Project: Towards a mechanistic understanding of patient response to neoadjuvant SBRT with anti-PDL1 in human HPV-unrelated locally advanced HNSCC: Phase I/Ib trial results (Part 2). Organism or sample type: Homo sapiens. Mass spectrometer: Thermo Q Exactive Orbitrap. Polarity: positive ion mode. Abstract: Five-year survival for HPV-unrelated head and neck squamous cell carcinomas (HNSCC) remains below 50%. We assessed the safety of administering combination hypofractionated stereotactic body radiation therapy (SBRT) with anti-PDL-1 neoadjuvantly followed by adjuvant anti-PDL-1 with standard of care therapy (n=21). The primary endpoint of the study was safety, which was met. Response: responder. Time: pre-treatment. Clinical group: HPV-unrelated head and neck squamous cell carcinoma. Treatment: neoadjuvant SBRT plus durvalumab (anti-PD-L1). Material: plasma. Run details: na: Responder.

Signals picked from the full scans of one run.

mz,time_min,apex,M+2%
108.949,0.64,5.5e5,-
692.832,0.64,5.2e5,-
776.794,0.64,5.2e5,-
176.936,0.64,4.7e5,-
132.003,0.64,4.4e5,-
368.871,0.65,2.3e6,-
640.820,0.65,1.0e6,-
556.859,0.65,7.4e5,-
708.806,0.65,6.8e5,-
624.845,0.65,5.6e5,-
698.774,0.65,4.3e5,-
232.896,0.65,1.1e7,-
216.923,0.65,1.0e7,-
248.870,0.65,4.8e6,-
234.894,0.65,3.8e6,-
218.920,0.65,3.3e6,-
222.867,0.65,1.6e6,-
206.894,0.65,1.2e6,-
148.935,0.65,8.7e5,-
134.019,0.65,7.1e5,-
104.107,0.66,3.6e7,-
90.055,0.66,1.1e7,-
80.948,0.66,1.1e7,-
96.922,0.66,8.7e6,-
191.040,0.66,7.2e6,-
112.896,0.66,7.1e6,-
169.058,0.66,6.0e6,-
140.068,0.66,3.8e6,-
82.945,0.66,3.7e6,-
207.014,0.66,3.3e6,7
98.919,0.66,2.6e6,-
114.893,0.66,2.4e6,-
156.042,0.66,2.2e6,-
185.032,0.66,1.9e6,-
225.034,0.66,1.0e6,-
164.930,0.66,7.5e5,-
248.998,0.66,7.5e5,-
177.025,0.66,5.0e5,-
106.050,0.66,4.9e5,-
152.032,0.66,4.6e5,-
222.988,0.66,4.0e5,-
162.112,0.66,1.5e8,-
203.052,0.66,4.4e7,-
147.076,0.66,1.6e7,-
114.066,0.66,1.6e7,-
219.026,0.66,1.2e7,7
130.050,0.66,1.0e7,-
261.011,0.66,2.6e6,-
148.060,0.66,2.3e6,-
120.065,0.66,1.8e6,-
272.794,0.66,1.6e6,-
138.906,0.66,1.5e6,-
212.839,0.66,1.3e6,-
214.836,0.66,1.3e6,-
270.797,0.66,1.3e6,-
256.820,0.66,1.2e6,-
76.076,0.66,1.2e6,-
198.862,0.66,1.2e6,-
196.865,0.66,1.2e6,-
140.903,0.66,1.1e6,-
84.044,0.66,9.5e5,-
176.103,0.66,8.1e5,-
76.039,0.66,7.5e5,-
154.880,0.66,7.4e5,-
170.854,0.66,7.0e5,-
142.948,0.66,6.8e5,-
151.048,0.66,6.5e5,-
164.029,0.66,6.3e5,-
180.904,0.66,6.2e5,-
264.972,0.66,5.8e5,-
156.877,0.66,5.5e5,-
198.085,0.66,5.2e5,-
172.851,0.66,4.9e5,-
192.024,0.66,4.9e5,-
322.931,0.66,4.5e5,-
118.086,0.67,2.6e8,-
129.066,0.67,6.6e6,-
80.049,0.67,3.0e6,-
279.191,0.67,2.9e6,-
244.079,0.67,1.8e6,-
98.984,0.67,1.6e6,-
231.145,0.67,1.3e6,-
175.058,0.67,1.2e6,-
432.976,0.67,8.7e5,-
198.097,0.67,8.4e5,-
119.083,0.67,8.3e5,-
205.068,0.67,4.8e5,-
126.022,0.67,4.2e5,-
241.030,0.67,4.0e5,-
235.165,0.67,1.4e7,-
337.061,0.67,1.3e7,-
353.035,0.67,7.5e6,6
146.117,0.67,3.2e6,-
359.043,0.67,3.1e6,-
375.017,0.67,2.8e6,-
82.065,0.67,1.2e6,-
74.096,0.67,1.0e6,-
673.116,0.67,9.9e5,-
689.090,0.67,9.1e5,-
369.009,0.67,8.5e5,-
517.124,0.67,7.4e5,-
390.990,0.67,6.9e5,-
417.002,0.67,6.8e5,-
257.073,0.67,4.2e5,-
651.134,0.68,1.7e6,-
667.108,0.68,1.3e6,-
239.063,0.68,8.4e5,-
122.027,0.68,8.3e5,-
102.066,0.68,4.8e5,-
315.079,0.68,2.5e8,2
116.070,0.68,8.8e7,-
331.053,0.68,5.4e7,6
249.108,0.68,1.3e7,-
160.060,0.68,1.3e7,-
629.152,0.68,6.1e6,6
217.082,0.68,4.5e6,-
70.065,0.68,3.9e6,-
607.170,0.68,3.7e6,-
645.126,0.68,3.3e6,9
205.118,0.68,2.9e6,-
102.055,0.68,2.5e6,-
104.070,0.68,2.2e6,-
88.039,0.68,7.7e5,-
134.117,0.68,7.5e5,-
175.108,0.68,6.3e5,-
899.259,0.68,6.1e5,-
915.234,0.68,5.4e5,-
877.279,0.68,5.1e5,-
943.224,0.68,4.6e5,-
158.117,0.68,4.5e5,-
293.097,0.69,7.8e8,2
204.123,0.69,1.2e8,1
132.102,0.69,5.9e7,-
72.081,0.69,2.3e7,-
86.096,0.69,1.7e7,-
182.081,0.69,1.4e7,-
166.086,0.69,1.4e7,-
169.035,0.69,9.6e6,-
130.086,0.69,8.1e6,-
192.159,0.69,7.7e6,-
120.081,0.69,7.2e6,-
144.982,0.69,6.3e6,-
235.092,0.69,5.0e6,-
136.076,0.69,4.3e6,-
150.058,0.69,4.1e6,-
160.133,0.69,3.8e6,-
229.154,0.69,3.6e6,-
165.055,0.69,3.3e6,-
585.188,0.69,3.1e6,-
146.980,0.69,2.8e6,-
218.138,0.69,2.7e6,-
102.128,0.69,2.0e6,-
215.016,0.69,1.8e6,-
137.046,0.69,1.7e6,-
193.097,0.69,1.6e6,-
231.084,0.69,1.4e6,-
148.097,0.69,1.4e6,-
186.112,0.69,1.4e6,-
144.102,0.69,1.3e6,-
123.044,0.69,1.2e6,-
307.112,0.69,1.0e6,-
133.032,0.69,9.9e5,-
229.118,0.69,9.1e5,-
85.028,0.69,8.4e5,-
623.143,0.69,8.3e5,-
263.123,0.69,8.0e5,-
163.053,0.69,7.8e5,-
119.016,0.69,7.7e5,-
208.154,0.69,7.7e5,-
147.044,0.69,7.7e5,-
121.966,0.69,7.5e5,-
114.055,0.69,7.2e5,-
232.154,0.69,7.0e5,-
146.092,0.69,6.9e5,-
290.159,0.69,6.9e5,-
163.123,0.69,6.4e5,-
148.043,0.69,6.2e5,-
354.011,0.69,6.1e5,-
241.154,0.69,5.9e5,-
119.049,0.69,5.7e5,-
203.139,0.69,5.7e5,-
248.148,0.69,5.6e5,-
175.012,0.69,5.2e5,-
102.052,0.69,5.0e5,-
172.133,0.69,4.7e5,-
133.061,0.69,4.6e5,-
189.123,0.69,4.5e5,-
176.128,0.69,4.4e5,-
153.139,0.69,4.3e5,-
173.092,0.69,4.3e5,-
88.112,0.69,4.2e5,-
188.070,0.69,5.8e6,-
205.097,0.69,5.3e6,-
660.081,0.70,4.4e5,-
140.068,0.70,8.1e5,-
167.013,0.70,5.1e5,-
367.991,0.71,1.0e6,-
102.034,0.71,8.7e5,-
371.997,0.71,5.1e5,-
381.985,0.73,1.7e6,35
114.055,0.73,4.1e5,-
83.060,0.73,2.0e7,-
84.081,0.73,1.6e7,-
74.060,0.73,6.3e6,-
585.188,0.73,2.8e6,-
170.096,0.73,9.7e5,-
212.143,0.73,6.0e5,-
177.102,0.74,2.6e6,-
247.092,0.74,2.0e6,-
146.027,0.75,9.5e5,-
236.095,0.76,4.4e5,-
370.999,0.76,4.1e5,-
641.108,0.77,8.8e5,-
930.190,0.77,7.8e5,14
586.190,0.77,5.9e5,-
952.172,0.77,4.0e5,-
877.279,0.77,7.6e5,-
189.087,0.79,5.4e6,-
187.071,0.79,9.8e5,-
143.081,0.79,5.8e5,-
88.076,0.79,8.1e5,-
317.056,0.80,9.7e5,-
643.105,0.80,5.1e5,-
76.076,0.83,6.1e5,-
638.099,0.83,1.5e6,8
642.106,0.83,1.3e6,-
351.012,0.83,8.9e5,-
204.123,0.85,2.4e6,-
131.081,0.85,5.9e5,-
169.035,0.85,5.5e5,-
150.058,0.87,5.4e5,-
182.081,0.87,1.9e6,-
177.102,0.87,1.2e6,-
136.076,0.88,7.2e5,-
165.055,0.88,4.1e5,-
226.128,0.89,4.6e5,-
349.017,0.89,2.8e6,-
346.009,0.91,7.9e6,-
350.015,0.91,4.6e6,-
342.015,0.91,8.0e5,-
79.021,0.91,4.8e5,-
99.512,1.04,2.1e6,-
132.102,1.05,6.0e6,-
102.091,1.05,2.0e6,-
86.096,1.05,1.8e6,-
371.020,1.05,1.3e6,-
347.012,1.05,8.4e5,-
85.076,1.05,5.8e5,-
344.013,1.05,4.7e5,-
80.049,1.12,3.2e6,-
82.065,1.12,1.3e6,-
131.534,1.13,5.8e5,-
100.510,1.17,8.9e5,-
126.972,1.20,7.7e5,-
174.957,1.20,7.5e5,-
143.040,1.20,6.5e5,-
158.003,1.20,5.2e5,-
131.534,1.28,6.4e5,-
337.014,1.36,4.6e5,-
113.964,1.43,1.2e6,-
98.512,1.43,1.0e6,-
134.972,1.43,5.7e5,-
139.982,1.45,5.8e5,-
162.967,1.46,8.6e5,-
141.959,1.46,6.5e5,-
166.086,1.53,2.7e6,-
102.091,1.53,1.6e6,-
120.081,1.53,1.3e6,-
144.957,1.54,1.2e6,-
100.076,1.60,1.3e7,-
102.128,1.69,1.4e6,-
194.117,1.69,7.3e5,-
158.961,1.69,6.2e5,-
100.011,1.70,3.8e6,-
116.962,1.71,1.5e6,-
117.959,1.71,4.1e5,-
185.983,1.71,6.6e6,1
139.988,1.71,6.3e6,-
140.986,1.71,4.2e6,5
184.985,1.71,3.7e6,-
141.983,1.71,2.4e6,-
182.985,1.71,1.5e6,-
163.133,1.71,1.3e6,-
186.981,1.71,1.3e6,-
175.955,1.71,1.2e6,-
149.023,1.71,1.1e6,-
181.072,1.71,1.0e6,-
174.957,1.71,1.0e6,-
279.159,1.71,9.9e5,-
195.993,1.71,8.5e5,-
153.139,1.71,8.4e5,-
141.994,1.71,8.3e5,-
223.988,1.71,7.7e5,-
200.972,1.71,5.9e5,-
195.123,1.71,4.9e5,-
199.988,1.71,4.6e5,-
171.149,1.71,4.3e5,-
191.978,1.71,4.1e5,-
128.951,1.71,4.1e5,-
144.982,1.72,7.3e7,45
121.966,1.72,3.9e6,-
103.955,1.72,3.2e6,-
123.964,1.72,1.8e6,-
105.954,1.72,1.3e6,-
115.964,1.72,1.1e6,-
189.980,1.72,9.8e5,-
167.998,1.72,9.0e5,-
232.154,1.72,7.6e5,-
152.128,1.72,4.8e5,-
145.979,1.72,4.2e5,-
185.128,1.72,1.7e6,-
157.083,1.72,9.4e5,-
135.102,1.72,8.1e5,-
227.079,1.72,6.6e5,-
188.070,1.73,5.2e7,-
205.097,1.73,4.3e7,-
146.117,1.73,2.5e6,-
146.060,1.73,2.3e6,-
159.092,1.73,1.4e6,-
144.081,1.73,1.2e6,-
132.081,1.73,8.6e5,-
290.159,1.73,6.9e5,-
100.112,1.73,6.9e5,-
118.065,1.73,6.0e5,-
308.019,1.73,5.1e5,-
130.065,1.73,4.9e5,-
261.144,1.73,4.4e5,-
170.060,1.73,4.3e5,-
307.022,1.73,4.0e5,-
210.091,1.74,4.0e6,-
344.227,1.74,4.0e5,-
214.063,1.74,3.3e6,-
246.170,1.74,9.0e5,-
227.175,1.75,1.2e6,-
80.049,1.75,4.8e6,-
280.154,1.75,6.8e5,-
79.042,1.75,5.7e5,-
84.081,1.76,4.6e7,-
82.065,1.76,2.2e6,-
160.133,1.76,1.3e6,-
265.118,1.76,7.2e6,-
340.259,1.76,8.0e5,-
241.203,1.76,6.1e5,-
447.139,1.76,5.7e5,-
287.100,1.77,6.2e5,-
114.091,1.77,5.6e5,-
453.343,1.77,5.4e5,-
304.211,1.77,4.6e5,-
218.211,1.79,1.6e6,-
135.084,1.79,1.1e6,-
429.129,1.79,7.2e5,-
959.326,1.79,4.7e5,-
286.201,1.79,4.6e5,-
959.216,1.79,4.4e5,-
253.097,1.80,2.6e7,1
271.107,1.80,2.2e7,1
210.091,1.80,2.7e6,-
293.089,1.80,2.6e6,-
180.081,1.80,2.5e6,-
254.081,1.80,1.7e6,-
541.207,1.80,1.6e6,-
196.537,1.80,5.4e5,-
563.189,1.80,5.3e5,-
236.070,1.80,4.8e5,-
431.144,1.81,1.8e6,-
316.165,1.81,4.6e5,-
157.988,1.81,4.3e6,-
154.990,1.81,2.3e6,-
158.986,1.81,1.4e6,-
299.084,1.82,3.0e6,5
199.015,1.82,2.6e6,-
288.216,1.82,1.5e6,-
299.148,1.82,1.2e6,-
211.144,1.82,6.0e5,-
413.134,1.82,1.1e6,-
156.991,1.83,3.8e6,5
181.014,1.83,2.1e6,37
226.012,1.83,8.2e5,-
84.057,1.83,7.5e5,-
111.020,1.84,1.4e7,6
111.519,1.84,1.3e7,-
110.020,1.84,3.4e6,-
213.196,1.84,2.3e6,-
246.242,1.84,1.9e6,-
118.086,1.84,1.5e6,-
216.981,1.84,1.3e6,-
215.983,1.84,8.5e5,62
237.102,1.84,7.4e5,-
227.010,1.84,7.3e5,-
109.522,1.84,6.5e5,-
198.017,1.84,5.3e5,-
91.006,1.85,9.0e5,-
137.133,1.85,4.1e5,-
314.232,1.85,1.0e6,-
112.018,1.86,5.9e6,-
90.507,1.86,8.3e5,-
132.035,1.86,4.3e5,-
131.533,1.86,4.3e6,-
132.531,1.86,1.8e6,-
283.107,1.86,4.3e5,-
